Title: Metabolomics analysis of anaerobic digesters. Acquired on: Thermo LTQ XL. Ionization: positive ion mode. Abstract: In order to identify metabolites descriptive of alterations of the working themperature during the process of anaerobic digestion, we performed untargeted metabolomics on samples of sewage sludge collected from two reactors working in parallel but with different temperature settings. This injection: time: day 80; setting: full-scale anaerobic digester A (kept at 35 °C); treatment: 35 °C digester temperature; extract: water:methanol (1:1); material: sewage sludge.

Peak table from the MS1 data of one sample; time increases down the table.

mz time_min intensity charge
164.112 24.06 5.5e4 -
81.987 24.07 1.5e4 -
286.121 24.09 1.4e4 -
286.106 24.09 1.1e4 -
165.965 24.10 1.4e4 -
222.163 24.12 9.9e3 -
192.141 24.13 2.7e4 -
164.120 24.13 1.1e4 -
286.107 24.15 1.2e4 -
64.015 24.16 2.2e5 -
81.044 24.16 1.0e4 -
105.042 24.16 8.5e3 -
344.167 24.18 5.0e4 -
164.122 24.19 8.7e3 -
118.086 24.21 1.2e5 -
60.044 24.25 2.8e5 -
164.106 24.27 4.6e4 -
287.116 24.30 8.0e4 -
96.921 24.30 1.2e4 -
81.044 24.33 7.9e3 -
60.044 24.35 3.2e5 -
286.107 24.38 1.2e4 -
288.117 24.38 8.8e3 -
114.893 24.38 8.8e3 -
268.097 24.42 1.8e4 -
397.294 24.44 8.6e3 -
95.060 24.45 1.0e4 -
358.367 24.45 7.7e3 -
64.015 24.48 2.1e5 -
88.075 24.51 1.5e5 -
60.044 24.53 3.2e5 -
60.044 24.58 3.3e5 -
64.015 24.58 2.3e5 -
81.987 24.58 1.5e4 -
114.091 24.59 1.8e4 -
146.094 24.59 9.3e3 -
268.098 24.59 7.8e3 -
325.071 24.61 9.9e3 -
286.105 24.62 8.7e3 -
81.044 24.62 7.5e3 -
288.117 24.67 7.6e3 -
88.075 24.71 1.4e5 -
164.107 24.75 3.5e4 -
59.059 24.75 2.1e4 -
164.102 24.75 1.3e4 -
64.015 24.76 2.3e5 -
325.072 24.76 1.5e4 -
199.188 24.78 8.2e3 -
118.086 24.81 7.1e4 -
199.180 24.87 1.2e4 -
60.044 24.88 2.5e5 -
88.075 24.90 1.7e5 -
96.922 24.91 1.4e4 -
60.044 24.93 2.6e5 -
104.992 24.93 3.2e4 -
